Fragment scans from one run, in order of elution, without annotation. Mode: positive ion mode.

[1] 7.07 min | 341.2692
# Weak (≤ 5 %)
106.039 164.079 264.272 339.222
# Strong (25–60 %)
105.035 163.077
# Very strong (> 60 %)
341.269

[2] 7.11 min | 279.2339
# Medium (5–25 %)
131.087
# Strong (25–60 %)
79.056 81.072 83.088 91.057 97.067 109.102 121.103 183.140
# Very strong (> 60 %)
93.072 95.087 107.087 135.119 153.130

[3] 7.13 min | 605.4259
# Weak (≤ 5 %)
89.061 133.088 138.094 177.114 279.234 297.241 309.244 319.229 371.215 602.364 603.215 603.381
# Medium (5–25 %)
602.214
# Very strong (> 60 %)
605.428

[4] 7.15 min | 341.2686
# Weak (≤ 5 %)
93.069 95.086 106.039 121.103 135.118 251.081
# Medium (5–25 %)
164.081 339.230
# Strong (25–60 %)
105.035
# Very strong (> 60 %)
163.077 341.268

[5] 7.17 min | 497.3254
# Weak (≤ 5 %)
81.073 102.069 109.102 144.079 177.114 242.223 419.230
# Medium (5–25 %)
89.061 133.088 241.218 494.315 494.817 495.321
# Very strong (> 60 %)
497.324

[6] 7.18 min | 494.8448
# Medium (5–25 %)
85.103 102.069 121.102 144.078 147.120 221.142 242.221 251.081 492.342 493.312
# Strong (25–60 %)
177.115
# Very strong (> 60 %)
89.062 133.088 241.218

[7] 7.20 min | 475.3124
# Weak (≤ 5 %)
89.063
# Medium (5–25 %)
133.087 472.804
# Strong (25–60 %)
472.301
# Very strong (> 60 %)
473.348 475.311

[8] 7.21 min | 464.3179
# Medium (5–25 %)
71.089 95.088 126.024 333.189 353.202 375.198 461.292
# Strong (25–60 %)
85.103 177.114 289.166 318.208 371.215
# Very strong (> 60 %)
89.062 133.087

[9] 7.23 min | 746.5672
# Medium (5–25 %)
85.103 113.133 127.150 183.212 221.139 265.167 271.265 315.292 729.539 730.544
# Strong (25–60 %)
89.062 177.114
# Very strong (> 60 %)
133.087 746.568

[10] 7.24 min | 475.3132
# Medium (5–25 %)
89.061 102.070 133.088 177.113
# Strong (25–60 %)
472.301 472.803
# Very strong (> 60 %)
473.349 475.309

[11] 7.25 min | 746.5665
# Medium (5–25 %)
85.103 113.133 117.092 183.213 221.141 265.167 271.265 315.291 730.546
# Strong (25–60 %)
89.061 177.114 729.541
# Very strong (> 60 %)
133.087 746.568

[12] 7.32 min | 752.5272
# Strong (25–60 %)
752.527
# Very strong (> 60 %)
751.524

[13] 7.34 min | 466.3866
# Medium (5–25 %)
71.089 85.103 90.066 99.120 111.119 134.091 239.148 283.179 289.165 294.318 333.189
# Strong (25–60 %)
177.114
# Very strong (> 60 %)
89.062 133.087

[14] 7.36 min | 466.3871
# Medium (5–25 %)
71.089 90.065 113.134 134.091 195.124 239.150 283.177 289.163 294.319 333.190
# Strong (25–60 %)
85.103 177.114
# Very strong (> 60 %)
89.061 133.088

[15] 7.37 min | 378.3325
# Weak (≤ 5 %)
113.133 263.081
# Medium (5–25 %)
86.106 90.066 107.075 111.122 151.098 177.115 230.155
# Strong (25–60 %)
71.089 85.104 195.124
# Very strong (> 60 %)
89.062 133.088

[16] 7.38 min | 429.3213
# Weak (≤ 5 %)
89.062 102.070 133.088 157.103 177.114 207.057 233.070 251.083 277.098 309.279 393.355 406.261 411.363
# Very strong (> 60 %)
429.322

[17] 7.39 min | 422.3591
# Medium (5–25 %)
71.087 90.063 97.103 113.134 134.090 151.100 177.113 195.124 239.150 274.182 289.164
# Strong (25–60 %)
85.103
# Very strong (> 60 %)
89.061 133.087

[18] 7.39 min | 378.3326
# Weak (≤ 5 %)
87.046 113.134 134.093
# Medium (5–25 %)
71.089 86.107 90.064 107.071 151.099 177.115 230.154
# Strong (25–60 %)
85.104 133.087 195.125
# Very strong (> 60 %)
89.062

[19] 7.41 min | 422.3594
# Weak (≤ 5 %)
107.072 289.163 333.192
# Medium (5–25 %)
71.088 83.086 134.092 151.097 177.114 195.123 274.182
# Strong (25–60 %)
85.103 239.151
# Very strong (> 60 %)
89.062 133.087

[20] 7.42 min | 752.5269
# Strong (25–60 %)
752.527
# Very strong (> 60 %)
751.524

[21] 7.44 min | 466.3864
# Weak (≤ 5 %)
113.134 127.150 195.126
# Medium (5–25 %)
71.088 85.104 134.091 177.113 239.151 283.177 318.209
# Very strong (> 60 %)
89.061 133.088

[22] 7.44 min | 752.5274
# Strong (25–60 %)
752.527
# Very strong (> 60 %)
751.524

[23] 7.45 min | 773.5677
# Medium (5–25 %)
85.103 87.047 113.133 117.092 127.150 131.071 134.090 183.213 221.140 271.267 315.292
# Strong (25–60 %)
89.062 177.114
# Very strong (> 60 %)
133.087

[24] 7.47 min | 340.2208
# Medium (5–25 %)
105.035 142.161 161.067 163.029 163.076 207.056 233.071 277.099 299.280 318.208
# Strong (25–60 %)
251.082 280.267
# Very strong (> 60 %)
298.277 340.221

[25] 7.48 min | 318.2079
# Medium (5–25 %)
105.035 149.060 150.065 161.067 163.029 181.040 183.081 205.094 227.106 233.070
# Strong (25–60 %)
207.056 251.081 277.097
# Very strong (> 60 %)
318.208

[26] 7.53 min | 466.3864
# Weak (≤ 5 %)
97.103 113.135
# Medium (5–25 %)
71.088 85.103 134.091 180.992 183.213 195.127 239.150 252.168 283.178
# Strong (25–60 %)
177.114
# Very strong (> 60 %)
89.062 133.088

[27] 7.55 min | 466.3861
# Weak (≤ 5 %)
113.134 180.992 195.125 399.329
# Medium (5–25 %)
71.088 85.103 90.065 134.093 177.114 183.213 239.150 283.178
# Very strong (> 60 %)
89.061 133.088

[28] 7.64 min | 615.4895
# Medium (5–25 %)
85.103 134.090 183.211 221.140 271.265 327.203 371.232 415.256 416.258 597.463 598.466
# Strong (25–60 %)
89.062 177.114
# Very strong (> 60 %)
133.087

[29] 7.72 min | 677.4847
# Weak (≤ 5 %)
133.088 227.131 338.109 366.141 674.427 675.426 675.453
# Medium (5–25 %)
337.107 365.138
# Very strong (> 60 %)
677.484

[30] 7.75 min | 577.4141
# Medium (5–25 %)
397.349 398.352
# Very strong (> 60 %)
575.416

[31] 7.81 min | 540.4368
# Medium (5–25 %)
89.062 102.093 123.118 133.087 177.114 284.269 327.202 341.326 366.339
# Strong (25–60 %)
283.265
# Very strong (> 60 %)
340.323

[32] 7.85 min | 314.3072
# Weak (≤ 5 %)
297.282
# Medium (5–25 %)
150.064 296.297
# Strong (25–60 %)
105.035
# Very strong (> 60 %)
149.061

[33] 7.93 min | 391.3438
# Medium (5–25 %)
105.072 107.087 119.086 199.149
# Strong (25–60 %)
81.071 89.061 95.086 131.086 157.103 173.135
# Very strong (> 60 %)
133.102 145.102 147.118 159.118

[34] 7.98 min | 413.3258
# Weak (≤ 5 %)
81.071 95.088 107.086 121.104 135.119 145.106 147.120 157.102 159.117 161.133 175.114 393.353
# Medium (5–25 %)
411.364
# Very strong (> 60 %)
413.326

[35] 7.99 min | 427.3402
# Weak (≤ 5 %)
135.119 157.102 159.117 175.111 225.165 243.174 393.359 411.359 425.346
# Medium (5–25 %)
273.224 311.296 382.320
# Strong (25–60 %)
381.316
# Very strong (> 60 %)
427.338

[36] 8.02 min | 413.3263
# Weak (≤ 5 %)
81.073 93.071 107.087 109.104 123.117 135.118 145.105 147.118 157.103 159.116 393.354 410.475
# Medium (5–25 %)
411.365
# Very strong (> 60 %)
413.326

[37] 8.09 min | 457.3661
# Weak (≤ 5 %)
133.102 215.145
# Medium (5–25 %)
175.150 422.351 437.343 438.345 439.359
# Strong (25–60 %)
421.349
# Very strong (> 60 %)
455.354

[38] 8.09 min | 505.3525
# Weak (≤ 5 %)
156.078 337.165 377.193 501.380 503.337
# Medium (5–25 %)
502.383 503.383
# Very strong (> 60 %)
505.352

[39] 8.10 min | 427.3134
# Medium (5–25 %)
107.086 109.101 175.114 185.133 187.111 243.176 289.181 339.271 340.278 382.321 409.314 411.366
# Strong (25–60 %)
381.315
# Very strong (> 60 %)
427.308

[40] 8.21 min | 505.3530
# Weak (≤ 5 %)
145.106 149.097 155.105 163.109 213.112 253.192 319.228
# Medium (5–25 %)
463.320 502.379 503.340
# Very strong (> 60 %)
505.350

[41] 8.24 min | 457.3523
# Medium (5–25 %)
133.103 135.118 149.135 153.019 217.035 340.276 423.326 437.340 441.340 454.343 455.355
# Strong (25–60 %)
199.024 341.283
# Very strong (> 60 %)
457.351

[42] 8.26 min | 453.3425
# Medium (5–25 %)
187.112 319.265 325.254 390.345 399.327 418.341 435.329 437.343 451.327
# Strong (25–60 %)
341.277 389.344 417.337 453.336
# Very strong (> 60 %)
340.278

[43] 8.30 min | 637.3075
# Weak (≤ 5 %)
239.048
# Medium (5–25 %)
147.118 394.091 469.118 526.185 583.252
# Strong (25–60 %)
337.025 393.087 525.182 582.248 637.308
# Very strong (> 60 %)
581.245

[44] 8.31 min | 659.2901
# Weak (≤ 5 %)
391.170 582.250 583.251 584.244 639.310 656.466
# Medium (5–25 %)
657.457
# Very strong (> 60 %)
659.290

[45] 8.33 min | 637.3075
# Weak (≤ 5 %)
239.048 338.028
# Medium (5–25 %)
147.118 394.090 469.119 526.185 583.250
# Strong (25–60 %)
337.025 393.088 525.182 582.247 637.308
# Very strong (> 60 %)
581.245

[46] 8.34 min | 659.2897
# Weak (≤ 5 %)
191.108 317.175 340.291 361.203 391.175 496.442 583.252 639.315 656.436
# Strong (25–60 %)
657.455
# Very strong (> 60 %)
659.289

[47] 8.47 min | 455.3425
# Medium (5–25 %)
109.103 121.102 123.116 137.098 147.119 149.133 183.102 255.211 419.327 435.327 438.349 453.338
# Strong (25–60 %)
437.342
# Very strong (> 60 %)
455.336

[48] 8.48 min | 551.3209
# Weak (≤ 5 %)
89.063 109.101 261.110 299.065 355.067 519.303
# Medium (5–25 %)
449.250 451.270 477.247 495.253 548.379 549.307 549.372
# Very strong (> 60 %)
551.320

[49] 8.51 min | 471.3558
# Strong (25–60 %)
95.087 121.103 123.117 133.104 149.132 161.133 175.151 203.182 357.241 425.340 435.324
# Very strong (> 60 %)
109.103 135.118 469.346

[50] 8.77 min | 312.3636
# Weak (≤ 5 %)
106.038 150.064 256.260
# Medium (5–25 %)
105.035
# Strong (25–60 %)
149.060
# Very strong (> 60 %)
312.364

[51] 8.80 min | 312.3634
# Weak (≤ 5 %)
150.061 256.263
# Medium (5–25 %)
105.034
# Strong (25–60 %)
149.060
# Very strong (> 60 %)
312.363

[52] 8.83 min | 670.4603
# Weak (≤ 5 %)
117.093 157.104 175.135 389.250 407.205 447.294 505.333 563.379 621.421 667.457 668.465 668.510
# Medium (5–25 %)
667.509
# Very strong (> 60 %)
670.459

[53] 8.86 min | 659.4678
# Medium (5–25 %)
115.077 157.103 313.200 389.254 563.374 621.418 656.487
# Strong (25–60 %)
117.092 175.135 184.074 305.158 447.293 505.335
# Very strong (> 60 %)
657.493

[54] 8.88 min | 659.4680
# Medium (5–25 %)
108.088 115.077 117.092 175.133 184.073 313.201 389.249 447.297 505.335 563.379 621.419
# Strong (25–60 %)
305.159 659.474
# Very strong (> 60 %)
657.490

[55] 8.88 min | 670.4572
# Weak (≤ 5 %)
81.033 117.092 233.174 389.254 447.297 505.337 563.375 667.370 667.950 668.512
# Medium (5–25 %)
407.199 667.458 667.509
# Very strong (> 60 %)
670.459

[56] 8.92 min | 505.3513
# Weak (≤ 5 %)
199.131 460.329 462.338
# Medium (5–25 %)
437.346 461.330 503.333 503.368
# Very strong (> 60 %)
505.351

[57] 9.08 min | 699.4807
# Weak (≤ 5 %)
117.092 175.133 184.075 349.185 379.357 389.254 401.229 447.292 505.334 563.375 621.423 696.464 697.464
# Very strong (> 60 %)
699.480

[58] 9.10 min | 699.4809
# Weak (≤ 5 %)
117.093 175.134 184.073 349.185 379.356 389.249 401.232 505.334 696.457 697.524
# Medium (5–25 %)
447.296 563.378 697.470
# Very strong (> 60 %)
699.480

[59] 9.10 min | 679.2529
# Weak (≤ 5 %)
676.461
# Medium (5–25 %)
338.110 366.141 677.461
# Strong (25–60 %)
337.106
# Very strong (> 60 %)
365.137

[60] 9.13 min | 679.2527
# Weak (≤ 5 %)
676.461
# Medium (5–25 %)
338.108 366.139 677.454
# Strong (25–60 %)
337.106
# Very strong (> 60 %)
365.137

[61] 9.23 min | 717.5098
# Medium (5–25 %)
313.196 331.209
# Strong (25–60 %)
157.104 233.176 389.253 505.338 563.374 621.423 679.461 715.533
# Very strong (> 60 %)
117.092 175.134 184.074 447.294

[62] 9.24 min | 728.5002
# Weak (≤ 5 %)
117.091 184.074 186.124 389.252 447.295 505.336 563.380 621.418 679.468 726.172 726.513
# Medium (5–25 %)
725.502 725.833
# Very strong (> 60 %)
728.502

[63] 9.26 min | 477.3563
# Weak (≤ 5 %)
151.077 475.315
# Very strong (> 60 %)
477.356

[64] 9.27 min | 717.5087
# Strong (25–60 %)
115.076 157.106 157.122 233.177 563.381 621.419 679.458 715.531
# Very strong (> 60 %)
117.092 175.133 184.075 389.251 447.293 505.336

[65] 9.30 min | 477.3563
# Weak (≤ 5 %)
249.070 250.076 305.128 307.141 363.200 418.258 475.347
# Medium (5–25 %)
306.132 361.194 362.197
# Very strong (> 60 %)
477.356

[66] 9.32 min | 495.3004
# Weak (≤ 5 %)
184.075 209.115 492.376 493.385
# Very strong (> 60 %)
495.301

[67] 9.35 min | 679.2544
# Medium (5–25 %)
185.076 338.108 366.141 677.464
# Strong (25–60 %)
337.105
# Very strong (> 60 %)
184.074 365.137

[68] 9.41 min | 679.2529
# Medium (5–25 %)
338.108 366.139 677.468
# Strong (25–60 %)
184.074 337.105
# Very strong (> 60 %)
365.137

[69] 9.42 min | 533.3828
# Weak (≤ 5 %)
249.110 251.132 411.364 531.385
# Very strong (> 60 %)
533.383

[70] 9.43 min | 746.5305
# Strong (25–60 %)
157.104 157.123 186.125 233.176 331.213 621.420 679.464 737.505
# Very strong (> 60 %)
117.092 175.133 389.253 447.296 505.334 563.376

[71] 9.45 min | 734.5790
# Medium (5–25 %)
264.269 265.256 272.259 283.284 300.290 318.302 536.505 537.506 573.529
# Strong (25–60 %)
184.074 282.280 555.520 572.526
# Very strong (> 60 %)
554.515

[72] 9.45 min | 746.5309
# Strong (25–60 %)
108.086 115.076 157.121 186.125 233.175 563.378 621.420 679.463 737.511
# Very strong (> 60 %)
117.092 175.134 389.251 447.293 505.335

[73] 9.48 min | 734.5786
# Medium (5–25 %)
264.268 265.258 272.258 283.282 300.291 536.505 537.505 556.521 573.530
# Strong (25–60 %)
282.280 555.519 572.527
# Very strong (> 60 %)
184.074 554.515

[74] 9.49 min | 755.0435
# Strong (25–60 %)
99.082 115.074 186.124 233.176 331.209 389.252 679.458
# Very strong (> 60 %)
117.092 175.134 184.073 447.291 505.336 563.377 621.421

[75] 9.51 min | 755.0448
# Strong (25–60 %)
117.092 157.104 157.121 175.134 186.124 233.178 389.252 505.333 563.377 621.419 679.458 751.527
# Very strong (> 60 %)
184.075 447.296

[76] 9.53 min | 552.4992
# Medium (5–25 %)
147.116 263.238 268.267 277.216 281.268 314.273 509.319 534.493 549.413 550.416
# Strong (25–60 %)
262.253 298.273 550.631
# Very strong (> 60 %)
280.264

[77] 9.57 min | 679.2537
# Weak (≤ 5 %)
677.466
# Medium (5–25 %)
184.074 338.108 366.139
# Strong (25–60 %)
337.105
# Very strong (> 60 %)
365.136

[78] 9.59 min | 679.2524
# Medium (5–25 %)
184.074 338.112 366.140 677.459
# Strong (25–60 %)
337.105
# Very strong (> 60 %)
365.137

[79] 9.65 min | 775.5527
# Strong (25–60 %)
115.076 157.105 157.122 186.125 233.175 621.418 679.458 737.505
# Very strong (> 60 %)
117.092 175.134 389.250 447.293 505.336 563.377

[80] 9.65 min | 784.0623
# Strong (25–60 %)
115.076 157.125 184.074 186.125 233.175 679.461 737.499
# Very strong (> 60 %)
117.093 175.134 389.254 447.293 505.335 563.376 621.416

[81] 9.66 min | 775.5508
# Strong (25–60 %)
115.077 157.104 157.123 233.175 506.344 679.462 737.507
# Very strong (> 60 %)
117.092 175.133 389.252 447.294 505.336 563.375 621.422

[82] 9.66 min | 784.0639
# Strong (25–60 %)
115.076 157.104 184.074 186.124 233.177 737.501
# Very strong (> 60 %)
117.091 175.133 389.252 447.295 505.337 563.377 621.423 679.466

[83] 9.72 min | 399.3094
# Weak (≤ 5 %)
380.320 397.296
# Medium (5–25 %)
115.965 396.461
# Very strong (> 60 %)
399.307

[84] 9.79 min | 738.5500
# Weak (≤ 5 %)
185.077 264.270 282.281 421.234 558.481 576.509 735.500 735.570 736.003 736.433 736.524 736.928
# Medium (5–25 %)
184.074
# Very strong (> 60 %)
738.551

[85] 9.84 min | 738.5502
# Weak (≤ 5 %)
185.077 236.236 262.252 443.337 735.464 735.515 736.009 736.429 736.499 736.589 736.933
# Medium (5–25 %)
184.073
# Very strong (> 60 %)
738.551

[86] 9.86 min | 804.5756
# Strong (25–60 %)
157.107 157.122 186.123 233.174 389.250 621.420 679.459 737.504 802.888
# Very strong (> 60 %)
117.092 175.133 447.293 505.336 563.378

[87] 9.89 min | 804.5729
# Strong (25–60 %)
157.122 186.126 233.175 737.505 802.887
# Very strong (> 60 %)
115.076 117.092 175.134 389.250 447.291 505.334 563.379 621.421 679.462

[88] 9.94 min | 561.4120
# Weak (≤ 5 %)
189.042 249.109 260.237 264.270 275.127 275.163 277.143 281.270 282.279 558.412
# Medium (5–25 %)
559.403
# Very strong (> 60 %)
561.413

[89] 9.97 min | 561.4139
# Weak (≤ 5 %)
262.252 275.122 277.139 280.260 282.278 310.313
# Medium (5–25 %)
559.397
# Very strong (> 60 %)
561.414

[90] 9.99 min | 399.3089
# Weak (≤ 5 %)
133.977 396.453
# Medium (5–25 %)
150.093 264.269
# Very strong (> 60 %)
399.308

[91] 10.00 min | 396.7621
# Medium (5–25 %)
81.072 109.102 134.097 145.100 159.119 379.320
# Very strong (> 60 %)
394.346

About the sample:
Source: Homo sapiens
Instrument: maXis
Preparation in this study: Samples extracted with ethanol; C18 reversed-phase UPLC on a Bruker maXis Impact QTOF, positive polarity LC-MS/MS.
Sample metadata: material: feces; method: C18 RP-UPLC maXis Impact positive mode; clinical group: healthy late preterm infant
